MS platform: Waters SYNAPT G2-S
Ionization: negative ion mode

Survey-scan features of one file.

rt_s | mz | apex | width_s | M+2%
596 | 695.339 | 2.4e3 | 13 | -
596 | 711.369 | 2.2e3 | 16 | -
596 | 393.241 | 2.1e3 | 13 | -
596 | 598.313 | 1.6e3 | 4 | -
596 | 867.448 | 1.5e3 | 4 | -
596 | 481.292 | 1.3e3 | 9 | -
596 | 379.210 | 1.1e3 | 4 | -
596 | 897.472 | 8.8e2 | 6 | -
597 | 520.264 | 6.2e3 | 3 | -
597 | 554.324 | 2.7e3 | 4 | -
597 | 492.308 | 2.3e3 | 6 | -
597 | 899.520 | 1.3e3 | 12 | -
597 | 337.238 | 1.0e3 | 6 | -
597 | 874.568 | 9.5e2 | 4 | -
597 | 833.408 | 9.2e2 | 15 | -
598 | 530.324 | 5.6e3 | 4 | -
598 | 450.262 | 5.3e3 | 4 | -
598 | 317.213 | 3.9e3 | 4 | -
598 | 552.329 | 3.2e3 | 6 | -
598 | 615.336 | 2.5e3 | 8 | -
598 | 417.240 | 1.5e3 | 9 | -
598 | 817.557 | 1.1e3 | 50 | -
599 | 560.208 | 6.0e3 | 4 | -
599 | 365.230 | 3.1e3 | 6 | -
599 | 955.607 | 2.8e3 | 5 | -
599 | 395.247 | 2.2e3 | 7 | -
599 | 850.441 | 2.1e3 | 12 | -
599 | 606.304 | 9.8e2 | 25 | -
599 | 742.386 | 9.5e2 | 15 | -
599 | 811.419 | 8.5e2 | 17 | -
600 | 838.556 | 3.7e3 | 3 | -
600 | 608.317 | 2.4e3 | 4 | -
600 | 411.215 | 1.8e3 | 4 | -
600 | 321.209 | 1.6e3 | 10 | -
600 | 325.217 | 1.2e3 | 6 | -
600 | 904.569 | 1.2e3 | 5 | -
600 | 464.291 | 1.1e3 | 12 | -
600 | 905.588 | 1.0e3 | 14 | -
601 | 526.293 | 7.6e3 | 4 | -
601 | 814.554 | 5.0e3 | 4 | 39
601 | 387.215 | 2.9e3 | 3 | -
601 | 488.246 | 1.8e3 | 7 | -
601 | 935.475 | 1.2e3 | 34 | -
601 | 791.396 | 9.0e2 | 21 | -
602 | 967.537 | 2.8e3 | 22 | 24
602 | 464.314 | 2.6e3 | 4 | -
602 | 524.334 | 2.6e3 | 4 | -
602 | 423.287 | 1.9e3 | 48 | -
602 | 898.566 | 9.5e2 | 15 | -
602 | 892.460 | 9.2e2 | 24 | -
602 | 899.532 | 8.5e2 | 9 | -
603 | 503.246 | 3.0e3 | 7 | -
603 | 602.217 | 2.6e3 | 4 | -
603 | 778.555 | 2.0e3 | 24 | -
603 | 899.488 | 1.2e3 | 8 | -
603 | 611.227 | 1.2e3 | 10 | -
603 | 521.329 | 9.9e2 | 14 | -
604 | 876.572 | 3.4e3 | 90 | -
604 | 771.571 | 2.5e3 | 53 | -
604 | 922.491 | 1.4e3 | 11 | -
604 | 737.384 | 1.0e3 | 24 | -
604 | 857.509 | 9.8e2 | 25 | -
604 | 536.298 | 9.1e2 | 13 | -
606 | 387.215 | 3.1e3 | 4 | -
606 | 735.517 | 2.5e3 | 5 | -
606 | 552.307 | 2.2e3 | 7 | -
606 | 903.485 | 1.9e3 | 37 | -
606 | 793.539 | 1.3e3 | 11 | -
606 | 896.478 | 1.1e3 | 21 | -
606 | 871.548 | 1.0e3 | 34 | -
606 | 920.488 | 9.1e2 | 6 | -
607 | 530.323 | 7.1e3 | 4 | -
607 | 508.304 | 4.2e3 | 10 | -
607 | 640.345 | 3.0e3 | 6 | -
607 | 345.243 | 2.0e3 | 10 | -
607 | 577.301 | 1.2e3 | 7 | -
607 | 534.319 | 1.2e3 | 7 | -
607 | 721.355 | 1.2e3 | 16 | -
607 | 923.509 | 1.2e3 | 8 | -
607 | 900.516 | 9.7e2 | 50 | -
608 | 819.427 | 2.0e3 | 13 | -
608 | 598.334 | 1.4e3 | 9 | -
608 | 911.508 | 1.3e3 | 30 | -
608 | 487.261 | 1.0e3 | 7 | -
608 | 682.356 | 8.9e2 | 19 | -
609 | 749.385 | 5.7e3 | 16 | 21
609 | 526.294 | 4.9e3 | 3 | -
609 | 303.232 | 8.7e2 | 11 | -
610 | 657.361 | 1.7e3 | 13 | -
610 | 391.224 | 1.4e3 | 13 | -
611 | 847.422 | 6.2e3 | 12 | -
611 | 975.635 | 6.1e3 | 4 | -
611 | 522.319 | 4.8e3 | 7 | -
611 | 537.318 | 4.2e3 | 8 | -
611 | 900.557 | 2.7e3 | 34 | -
611 | 557.320 | 1.9e3 | 4 | -
611 | 961.488 | 1.2e3 | 22 | -
611 | 716.375 | 1.1e3 | 15 | -
611 | 585.339 | 9.2e2 | 16 | -
611 | 620.353 | 8.5e2 | 12 | -
612 | 861.437 | 7.5e3 | 11 | -
612 | 429.296 | 7.2e3 | 5 | -
612 | 925.560 | 5.7e3 | 16 | -
612 | 450.267 | 5.0e3 | 6 | -
612 | 716.520 | 4.1e3 | 15 | -
612 | 497.288 | 4.0e3 | 11 | -
612 | 481.257 | 3.9e3 | 4 | -
612 | 896.558 | 3.2e3 | 16 | -
612 | 904.588 | 2.5e3 | 16 | -
612 | 950.572 | 2.3e3 | 17 | -
612 | 750.542 | 2.3e3 | 5 | -
612 | 738.504 | 2.3e3 | 15 | -
612 | 821.527 | 2.2e3 | 6 | -
612 | 786.531 | 1.9e3 | 4 | -
612 | 904.488 | 1.6e3 | 11 | -
612 | 584.356 | 1.4e3 | 4 | -
612 | 793.493 | 1.3e3 | 25 | -
612 | 532.299 | 1.3e3 | 4 | -
612 | 776.523 | 1.0e3 | 9 | -
612 | 906.512 | 1.0e3 | 29 | -
612 | 425.732 | 9.2e2 | 4 | -
613 | 495.745 | 1.9e3 | 5 | -
613 | 818.584 | 1.6e3 | 9 | -
613 | 873.508 | 1.2e3 | 61 | -
613 | 1019.628 | 1.0e3 | 4 | -
614 | 628.232 | 5.7e3 | 7 | -
614 | 331.264 | 3.4e3 | 6 | -
614 | 479.277 | 2.9e3 | 7 | -
615 | 568.324 | 6.3e3 | 5 | -
615 | 874.486 | 4.1e3 | 41 | -
615 | 435.251 | 2.2e3 | 15 | -
617 | 387.218 | 3.4e3 | 7 | -
617 | 593.389 | 2.6e3 | 5 | -
617 | 537.191 | 1.2e3 | 7 | -
617 | 419.156 | 1.1e3 | 9 | -
618 | 1076.787 | 3.8e3 | 11 | 53
618 | 900.499 | 1.3e3 | 9 | -
618 | 1100.786 | 1.1e3 | 9 | -
618 | 838.428 | 1.0e3 | 15 | -
619 | 1136.871 | 7.4e3 | 4 | -
619 | 447.302 | 7.1e3 | 4 | -
619 | 888.446 | 4.5e3 | 52 | -
619 | 880.595 | 2.9e3 | 4 | -
619 | 343.227 | 1.9e3 | 6 | -
619 | 816.441 | 1.9e3 | 15 | -
619 | 902.520 | 1.4e3 | 22 | -
619 | 868.476 | 1.3e3 | 12 | -
619 | 580.325 | 1.2e3 | 10 | -
619 | 806.492 | 1.0e3 | 5 | -
619 | 889.504 | 9.3e2 | 23 | -
619 | 872.462 | 9.2e2 | 9 | -
620 | 979.573 | 7.5e3 | 4 | -
620 | 576.223 | 5.0e3 | 5 | -
620 | 496.307 | 2.4e3 | 6 | -
620 | 739.401 | 2.3e3 | 11 | -
620 | 877.502 | 1.9e3 | 36 | -
620 | 477.303 | 1.7e3 | 44 | -
620 | 407.256 | 1.2e3 | 22 | -
620 | 899.492 | 1.2e3 | 28 | -
620 | 1104.818 | 1.2e3 | 10 | -
620 | 618.210 | 1.1e3 | 4 | -
620 | 925.489 | 1.0e3 | 12 | -
620 | 560.298 | 1.0e3 | 8 | -
620 | 698.356 | 9.0e2 | 22 | -
621 | 481.301 | 5.1e3 | 5 | -
621 | 495.308 | 4.3e3 | 17 | -
621 | 949.523 | 3.7e3 | 61 | -
621 | 798.528 | 3.1e3 | 5 | -
621 | 967.532 | 3.1e3 | 34 | -
621 | 898.575 | 2.1e3 | 19 | -
621 | 833.442 | 2.0e3 | 14 | -
621 | 945.492 | 1.8e3 | 38 | -
621 | 720.372 | 1.7e3 | 13 | -
621 | 479.256 | 1.6e3 | 6 | -
621 | 624.314 | 1.6e3 | 11 | -
621 | 669.358 | 1.3e3 | 7 | -
621 | 902.553 | 1.3e3 | 50 | -
621 | 915.519 | 1.3e3 | 40 | -
621 | 680.340 | 1.3e3 | 18 | -
621 | 909.493 | 1.2e3 | 35 | -
621 | 417.241 | 1.0e3 | 9 | -
621 | 775.400 | 1.0e3 | 22 | -
621 | 907.515 | 9.3e2 | 26 | -
621 | 574.314 | 9.2e2 | 16 | -
621 | 873.439 | 8.9e2 | 9 | -
621 | 776.399 | 8.9e2 | 26 | -
622 | 624.350 | 3.5e3 | 5 | -
622 | 965.519 | 3.3e3 | 48 | -
622 | 550.314 | 3.3e3 | 9 | -
622 | 929.501 | 2.0e3 | 30 | -
622 | 901.534 | 1.8e3 | 23 | -
622 | 979.499 | 1.2e3 | 80 | -
622 | 901.565 | 1.0e3 | 5 | -
622 | 818.568 | 9.9e2 | 6 | -
623 | 504.270 | 4.1e3 | 3 | -
623 | 534.262 | 1.9e3 | 7 | -
623 | 986.647 | 1.7e3 | 4 | -
623 | 634.332 | 1.5e3 | 6 | -
623 | 507.274 | 1.5e3 | 10 | -
623 | 556.316 | 1.4e3 | 4 | -
624 | 479.276 | 1.7e3 | 7 | -
624 | 946.495 | 1.0e3 | 31 | -
625 | 1045.643 | 3.1e3 | 5 | -
625 | 594.339 | 1.7e3 | 7 | -
625 | 445.272 | 1.5e3 | 14 | -
625 | 763.401 | 1.4e3 | 13 | -
625 | 566.218 | 1.3e3 | 4 | -
625 | 1067.624 | 1.3e3 | 8 | -
625 | 275.168 | 8.7e2 | 48 | -
626 | 464.313 | 4.6e3 | 4 | -
626 | 919.440 | 1.4e3 | 14 | -
626 | 524.265 | 1.0e3 | 15 | -
628 | 321.238 | 4.1e3 | 22 | -
628 | 1049.601 | 3.3e3 | 8 | -
628 | 678.360 | 2.7e3 | 15 | -
628 | 866.516 | 1.6e3 | 8 | -
628 | 881.501 | 1.5e3 | 19 | -
628 | 905.444 | 1.3e3 | 43 | -
628 | 917.425 | 1.0e3 | 22 | -
628 | 1093.565 | 8.6e2 | 6 | -
629 | 152.996 | 4.4e3 | 14 | -
629 | 981.514 | 2.7e3 | 25 | -
629 | 869.424 | 1.4e3 | 12 | -
629 | 876.509 | 1.3e3 | 9 | -
629 | 521.326 | 1.2e3 | 21 | -
629 | 525.255 | 1.0e3 | 6 | -
629 | 846.531 | 8.9e2 | 13 | -
629 | 646.205 | 8.4e2 | 13 | -
630 | 249.150 | 6.4e3 | 4 | -
630 | 1071.585 | 3.0e3 | 5 | 21
630 | 933.525 | 2.9e3 | 44 | -
630 | 622.229 | 2.1e3 | 11 | -
630 | 921.494 | 2.1e3 | 12 | -
630 | 537.191 | 1.6e3 | 10 | -
630 | 920.440 | 1.1e3 | 21 | -
630 | 394.244 | 9.9e2 | 20 | -
631 | 347.259 | 2.2e3 | 8 | -
631 | 614.267 | 2.2e3 | 13 | -
631 | 878.506 | 9.7e2 | 61 | -
632 | 951.539 | 1.8e3 | 44 | -
632 | 718.354 | 1.7e3 | 27 | -
632 | 879.499 | 1.6e3 | 54 | -
632 | 899.521 | 1.6e3 | 29 | -
632 | 794.573 | 1.1e3 | 12 | -
633 | 494.324 | 2.4e3 | 9 | -
633 | 905.520 | 1.2e3 | 11 | -
633 | 555.347 | 9.5e2 | 6 | -
633 | 521.289 | 9.0e2 | 14 | -
634 | 393.240 | 4.2e3 | 19 | -
634 | 365.269 | 2.8e3 | 5 | -
634 | 530.285 | 1.9e3 | 4 | -
634 | 501.245 | 1.7e3 | 6 | -
634 | 824.511 | 1.3e3 | 7 | -
634 | 934.533 | 1.2e3 | 60 | -
634 | 863.421 | 1.1e3 | 13 | -
634 | 898.507 | 8.6e2 | 13 | -
635 | 904.440 | 1.3e3 | 25 | -
635 | 902.513 | 1.1e3 | 29 | -
636 | 532.340 | 5.3e3 | 5 | -
636 | 297.243 | 2.2e3 | 6 | -
636 | 870.528 | 1.4e3 | 9 | -
636 | 923.508 | 1.2e3 | 13 | -
636 | 893.491 | 8.9e2 | 20 | -
637 | 476.277 | 4.6e3 | 34 | -
637 | 538.314 | 2.9e3 | 22 | -
637 | 269.248 | 2.9e3 | 5 | -
637 | 525.244 | 1.5e3 | 7 | -
637 | 642.362 | 1.1e3 | 7 | -
639 | 489.276 | 3.9e3 | 9 | -
639 | 283.110 | 1.7e3 | 9 | -
639 | 902.523 | 1.5e3 | 9 | -
639 | 874.573 | 1.1e3 | 8 | -
639 | 134.895 | 1.1e3 | 50 | -
640 | 505.274 | 1.9e3 | 11 | -
640 | 225.186 | 1.8e3 | 3 | -
640 | 896.480 | 9.2e2 | 15 | -
641 | 552.366 | 4.8e3 | 6 | -
641 | 492.344 | 4.4e3 | 6 | -
641 | 550.313 | 3.7e3 | 16 | -
641 | 832.595 | 2.4e3 | 54 | -
641 | 806.576 | 1.8e3 | 16 | -
641 | 880.502 | 1.3e3 | 41 | -
641 | 409.308 | 1.2e3 | 5 | -
641 | 474.286 | 1.1e3 | 9 | -
641 | 491.319 | 9.7e2 | 35 | -
642 | 395.256 | 3.4e3 | 20 | -
642 | 905.511 | 2.4e3 | 53 | -
642 | 901.545 | 2.4e3 | 26 | -
642 | 899.524 | 1.5e3 | 39 | -
642 | 794.543 | 1.1e3 | 11 | -
642 | 849.551 | 8.7e2 | 17 | -
642 | 420.259 | 8.4e2 | 20 | -
643 | 931.515 | 7.5e3 | 48 | -
643 | 947.509 | 4.9e3 | 39 | -
643 | 662.329 | 4.3e3 | 17 | -
643 | 468.305 | 2.5e3 | 23 | -
643 | 732.370 | 2.3e3 | 16 | -
643 | 898.491 | 1.7e3 | 24 | -
643 | 903.487 | 1.5e3 | 20 | -
643 | 830.499 | 1.2e3 | 20 | -
643 | 723.503 | 1.1e3 | 9 | -
643 | 955.604 | 9.9e2 | 19 | -
643 | 897.499 | 9.7e2 | 13 | -
643 | 917.533 | 9.6e2 | 56 | -
643 | 790.418 | 9.2e2 | 20 | -
644 | 275.202 | 5.2e3 | 5 | -
644 | 450.298 | 4.1e3 | 6 | -
644 | 331.231 | 1.5e3 | 21 | -
644 | 457.250 | 1.3e3 | 10 | -
644 | 735.371 | 1.1e3 | 20 | -
644 | 850.469 | 9.9e2 | 30 | -
644 | 860.499 | 8.5e2 | 54 | -
645 | 492.308 | 4.8e3 | 5 | -
645 | 800.510 | 4.3e3 | 9 | 34
645 | 452.312 | 1.9e3 | 9 | -
645 | 706.384 | 1.7e3 | 14 | -
645 | 816.574 | 1.5e3 | 7 | -
645 | 838.422 | 1.5e3 | 31 | -
646 | 419.255 | 3.1e3 | 19 | -
646 | 771.570 | 2.6e3 | 55 | -
646 | 948.512 | 2.5e3 | 27 | -
646 | 428.282 | 1.8e3 | 4 | -
646 | 907.478 | 1.4e3 | 14 | -
646 | 901.566 | 1.1e3 | 32 | -
646 | 880.489 | 9.1e2 | 18 | -
646 | 869.462 | 9.1e2 | 18 | -
646 | 692.373 | 8.8e2 | 12 | -
646 | 539.317 | 8.8e2 | 33 | -
646 | 841.501 | 8.5e2 | 48 | -
647 | 488.313 | 5.7e3 | 5 | -
647 | 951.533 | 1.5e3 | 20 | -
647 | 789.417 | 1.2e3 | 19 | -
647 | 779.562 | 9.5e2 | 30 | -
648 | 967.535 | 1.6e3 | 26 | -
648 | 677.348 | 1.3e3 | 16 | -
648 | 816.540 | 1.2e3 | 12 | -
648 | 896.489 | 1.1e3 | 26 | -
648 | 833.516 | 8.7e2 | 11 | -
650 | 836.415 | 4.1e3 | 30 | -
650 | 580.359 | 1.6e3 | 5 | -
650 | 816.523 | 1.6e3 | 10 | -
650 | 812.419 | 9.0e2 | 22 | -
650 | 853.482 | 8.7e2 | 25 | -
651 | 770.567 | 5.9e3 | 55 | -
651 | 852.570 | 4.7e3 | 42 | -
651 | 622.334 | 4.4e3 | 19 | -
651 | 849.539 | 1.0e3 | 10 | -
651 | 722.501 | 8.5e2 | 45 | -
652 | 676.345 | 3.3e3 | 18 | -
652 | 297.243 | 2.7e3 | 7 | -
652 | 900.557 | 2.4e3 | 31 | -
652 | 830.494 | 1.8e3 | 37 | -
652 | 830.536 | 1.6e3 | 13 | -
652 | 791.496 | 1.5e3 | 30 | -
652 | 564.366 | 1.2e3 | 15 | -
652 | 899.497 | 1.1e3 | 13 | -
652 | 923.539 | 8.5e2 | 36 | -
653 | 548.296 | 5.2e3 | 4 | -
653 | 963.504 | 3.6e3 | 49 | -
653 | 831.498 | 2.6e3 | 28 | -
653 | 746.386 | 1.5e3 | 19 | -
653 | 905.495 | 1.2e3 | 19 | -
653 | 854.505 | 1.1e3 | 23 | -
653 | 888.478 | 1.1e3 | 36 | -
653 | 871.534 | 1.0e3 | 11 | -
653 | 773.520 | 8.8e2 | 29 | -
654 | 478.292 | 2.7e3 | 4 | -
654 | 396.275 | 2.0e3 | 4 | -
654 | 897.561 | 1.6e3 | 43 | -
654 | 906.514 | 1.4e3 | 16 | -
654 | 870.554 | 1.2e3 | 6 | -
654 | 859.492 | 1.0e3 | 11 | -
654 | 951.505 | 9.6e2 | 37 | -
654 | 823.537 | 9.4e2 | 28 | -
655 | 251.202 | 5.0e3 | 4 | -
655 | 452.313 | 2.8e3 | 5 | -
655 | 577.260 | 2.4e3 | 4 | -
655 | 471.266 | 1.7e3 | 14 | -
655 | 718.392 | 1.0e3 | 19 | -
656 | 874.557 | 1.7e3 | 11 | -
656 | 636.349 | 1.6e3 | 15 | -
656 | 882.526 | 1.4e3 | 7 | -
656 | 864.536 | 1.1e3 | 31 | -
657 | 745.553 | 2.2e3 | 40 | -
657 | 464.314 | 1.6e3 | 4 | -
657 | 490.356 | 1.6e3 | 18 | -
657 | 858.521 | 1.2e3 | 35 | -
658 | 690.360 | 1.9e3 | 18 | -
658 | 800.530 | 9.6e2 | 11 | -
658 | 772.574 | 9.5e2 | 32 | -
659 | 368.280 | 4.3e3 | 4 | -
659 | 477.342 | 3.9e3 | 5 | -
659 | 459.292 | 2.8e3 | 14 | -
659 | 816.441 | 2.7e3 | 28 | -
659 | 552.329 | 2.1e3 | 7 | -
659 | 901.549 | 2.0e3 | 6 | -
659 | 816.514 | 1.9e3 | 11 | -
659 | 806.574 | 1.6e3 | 8 | -
659 | 522.319 | 1.1e3 | 8 | -
659 | 812.426 | 1.1e3 | 6 | -
